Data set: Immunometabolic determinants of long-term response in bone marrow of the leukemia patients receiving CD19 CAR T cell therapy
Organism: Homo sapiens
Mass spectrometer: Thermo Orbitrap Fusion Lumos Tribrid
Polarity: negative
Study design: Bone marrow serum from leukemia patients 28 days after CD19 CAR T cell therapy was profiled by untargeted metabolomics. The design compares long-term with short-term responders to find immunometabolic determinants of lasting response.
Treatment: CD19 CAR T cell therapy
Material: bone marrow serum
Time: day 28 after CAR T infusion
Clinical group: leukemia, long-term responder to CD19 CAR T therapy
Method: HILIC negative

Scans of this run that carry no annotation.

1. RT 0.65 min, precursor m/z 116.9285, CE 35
[59.0134,24], [73.0292,2], [100.9254,100]

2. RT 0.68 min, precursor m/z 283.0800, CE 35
[46.9611,9], [55.0437,9], [57.0343,9], [59.0135,15], [61.9880,16], [79.9571,11], [102.9283,9], [113.0495,8], [137.9723,9], [268.0560,30], [283.0793,100]

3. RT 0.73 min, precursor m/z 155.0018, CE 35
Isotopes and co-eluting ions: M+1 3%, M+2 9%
[59.0134,100]

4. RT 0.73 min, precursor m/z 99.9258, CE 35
[59.0135,100]

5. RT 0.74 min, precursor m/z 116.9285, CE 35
[99.9252,100], [116.9279,59]

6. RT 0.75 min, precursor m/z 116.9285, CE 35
[59.0134,18], [100.9254,100]

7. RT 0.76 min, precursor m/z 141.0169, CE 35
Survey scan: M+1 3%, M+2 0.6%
[59.0134,100]

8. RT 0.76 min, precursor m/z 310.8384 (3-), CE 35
[78.9185,15], [80.9164,16], [156.9288,5], [158.9268,5], [183.0114,63], [184.0192,18], [184.9236,10], [186.9216,11], [197.0270,4], [198.0349,4], [266.8475,73], [292.8270,7], [310.8378,100]

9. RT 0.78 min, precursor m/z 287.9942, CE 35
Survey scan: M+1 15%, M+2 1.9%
[59.0134,100], [143.9513,3], [203.9721,3]

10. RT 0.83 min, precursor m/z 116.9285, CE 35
[59.0134,2], [99.9253,100], [116.9279,58]

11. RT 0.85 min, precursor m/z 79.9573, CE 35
[63.9621,2], [79.9569,100]

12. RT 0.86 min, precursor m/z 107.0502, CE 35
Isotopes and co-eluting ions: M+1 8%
[78.0429,26], [79.9327,19], [93.0297,100], [96.0531,76]

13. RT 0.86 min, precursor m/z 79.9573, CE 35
[40.2179,30], [41.9812,29], [44.5909,28], [44.7597,28], [45.0970,30], [45.7102,29], [49.4986,29], [50.7285,57], [51.0702,35], [60.2257,31], [64.0117,30], [65.9777,35], [73.7697,29], [74.0280,31], [78.2054,38], [79.9569,100]

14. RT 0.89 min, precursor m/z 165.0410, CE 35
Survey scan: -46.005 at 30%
[59.9669,7], [73.0111,2], [74.9903,100], [91.0216,24], [92.0264,3], [93.0009,39], [108.0212,10], [121.0289,7], [135.0445,2], [149.0089,97], [165.0402,10]

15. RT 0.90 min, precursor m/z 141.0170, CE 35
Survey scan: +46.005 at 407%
[59.0134,100]

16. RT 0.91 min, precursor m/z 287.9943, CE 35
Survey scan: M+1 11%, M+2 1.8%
[59.0134,100], [143.9514,4], [203.9722,3]

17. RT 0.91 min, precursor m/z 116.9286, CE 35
[99.9253,100], [116.9280,57]

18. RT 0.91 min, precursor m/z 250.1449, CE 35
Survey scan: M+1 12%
[45.9931,4], [47.9276,3], [47.9545,4], [53.0221,3], [59.0132,4], [66.9363,3], [78.9183,4], [79.1072,4], [80.9165,5], [95.0595,4], [96.9596,4], [225.2737,4], [250.1439,100]

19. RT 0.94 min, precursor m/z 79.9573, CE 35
[40.2898,1], [43.4951,1], [47.6660,1], [51.0474,2], [56.6009,1], [59.7227,1], [63.9620,2], [69.7810,1], [79.9569,100]

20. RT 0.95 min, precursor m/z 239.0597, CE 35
[59.9669,5], [74.9903,100], [75.9899,33], [75.9937,8], [91.0216,73], [92.0212,26], [92.0249,11], [93.0008,45], [94.0004,13], [94.0042,3], [149.0089,12], [150.0085,12], [207.9961,4], [223.0276,7], [224.0279,96]

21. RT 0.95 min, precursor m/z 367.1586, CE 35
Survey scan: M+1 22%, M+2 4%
[96.9597,100], [367.1585,15]

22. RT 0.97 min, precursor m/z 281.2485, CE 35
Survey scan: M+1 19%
[281.2117,1], [281.2190,1], [281.2481,100], [281.2846,1]

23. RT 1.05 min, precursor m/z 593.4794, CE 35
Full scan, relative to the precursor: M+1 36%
[139.1118,56], [140.9642,59], [171.1022,81], [185.1940,55], [277.2156,91], [298.2467,73], [315.2546,64], [400.4479,58], [576.4693,100]

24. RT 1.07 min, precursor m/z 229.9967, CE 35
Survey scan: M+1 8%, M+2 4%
[59.0135,5], [65.9982,2], [79.9571,2], [87.0110,3], [108.0448,4], [113.0141,3], [114.0218,12], [115.0296,17], [141.0088,13], [147.0193,12], [150.0561,3], [161.0150,100], [161.9886,17], [162.0228,18], [178.0179,3], [178.9913,6], [182.0290,2], [209.9894,6], [229.9958,34]

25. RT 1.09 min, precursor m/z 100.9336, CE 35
[59.0134,100], [60.0168,6], [83.9304,6], [100.9331,10]

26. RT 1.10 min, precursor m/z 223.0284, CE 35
[59.0134,26], [59.9669,9], [74.9904,100], [93.0009,43], [149.0090,32], [150.9885,2], [206.9965,4], [223.0276,46]

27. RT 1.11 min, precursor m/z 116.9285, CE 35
[59.0134,8], [60.9747,3], [71.0499,4], [73.0291,3], [75.0083,3], [99.9253,100], [100.9255,7], [116.9280,52]

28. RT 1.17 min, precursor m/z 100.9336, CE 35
[59.0134,100], [60.0168,6], [83.9304,8], [100.9331,13]

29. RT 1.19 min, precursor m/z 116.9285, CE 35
[99.9252,100], [116.9279,58]

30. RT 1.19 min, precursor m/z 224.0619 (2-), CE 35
[79.9570,2], [96.9597,100], [224.0615,67], [351.1636,8]

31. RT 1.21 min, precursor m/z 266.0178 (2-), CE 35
[71.0135,3], [79.9569,100], [95.0134,4], [96.9596,4], [123.0082,48], [124.0115,3], [124.0161,3], [136.0160,5], [137.0238,3], [137.0602,6], [138.0635,6], [139.0394,3], [151.0394,15], [171.0368,2], [178.5486,4], [202.9648,4], [218.0576,4], [218.5268,36], [219.0284,7], [226.0386,27], [226.5403,5], [230.9960,28], [233.0811,5], [266.0168,44], [313.0378,5]

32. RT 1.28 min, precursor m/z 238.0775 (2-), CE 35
[96.9596,100], [238.0767,47], [379.1936,3]

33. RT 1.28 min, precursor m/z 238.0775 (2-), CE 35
[96.9596,100], [98.9554,4], [223.0276,13], [238.0768,44], [379.1938,3]

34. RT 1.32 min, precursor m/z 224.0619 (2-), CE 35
[79.9569,3], [96.9596,100], [224.0610,62], [351.1624,9]

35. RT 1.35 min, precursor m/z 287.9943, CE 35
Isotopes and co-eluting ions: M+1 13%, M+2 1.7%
[59.0134,100], [143.9514,3], [203.9723,3]

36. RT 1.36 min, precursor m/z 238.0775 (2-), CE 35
[96.9597,100], [238.0772,46], [379.1949,2]

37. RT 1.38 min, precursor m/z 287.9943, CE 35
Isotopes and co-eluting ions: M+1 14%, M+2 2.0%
[59.0135,100], [60.0168,12], [61.9880,3]

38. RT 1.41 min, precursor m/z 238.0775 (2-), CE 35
[96.9596,100], [98.9554,4], [223.0276,8], [238.0768,43], [379.1937,3]

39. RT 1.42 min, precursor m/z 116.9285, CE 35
[99.9253,100], [116.9280,55]

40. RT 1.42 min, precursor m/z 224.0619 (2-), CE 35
[79.9570,2], [96.9596,100], [224.0611,59], [351.1625,9]

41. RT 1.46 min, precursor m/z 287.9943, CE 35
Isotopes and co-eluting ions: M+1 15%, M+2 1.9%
[59.0134,100], [143.9514,3], [203.9723,2]

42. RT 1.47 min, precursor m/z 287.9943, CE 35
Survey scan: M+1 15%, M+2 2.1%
[59.0134,100], [60.0168,12], [61.9879,4]

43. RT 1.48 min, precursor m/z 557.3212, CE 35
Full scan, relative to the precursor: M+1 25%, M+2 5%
[61.9879,100], [255.2321,4]

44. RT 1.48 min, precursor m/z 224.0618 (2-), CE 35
[79.9570,3], [96.9596,100], [98.9554,4], [224.0611,55], [351.1625,9], [352.1659,2]

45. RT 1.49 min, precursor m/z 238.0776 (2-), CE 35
[80.9165,4], [96.9597,100], [238.0772,47], [379.1949,2]

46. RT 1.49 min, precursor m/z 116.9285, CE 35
[99.9253,100], [116.9280,56]

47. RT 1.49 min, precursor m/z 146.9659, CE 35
[61.9880,100]

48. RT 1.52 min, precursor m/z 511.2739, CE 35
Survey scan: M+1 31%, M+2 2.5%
[96.9596,100], [511.2727,20]

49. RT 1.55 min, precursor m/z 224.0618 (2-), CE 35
[79.9569,3], [96.9596,100], [97.9590,3], [98.9554,20], [98.9637,4], [129.0551,8], [351.1623,2], [352.1658,6]

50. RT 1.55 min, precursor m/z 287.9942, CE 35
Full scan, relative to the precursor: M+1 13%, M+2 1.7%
[59.0134,100], [143.9514,3], [203.9723,3]

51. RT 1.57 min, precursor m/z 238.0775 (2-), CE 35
[80.9165,2], [96.9597,100], [238.0773,43], [379.1950,2]
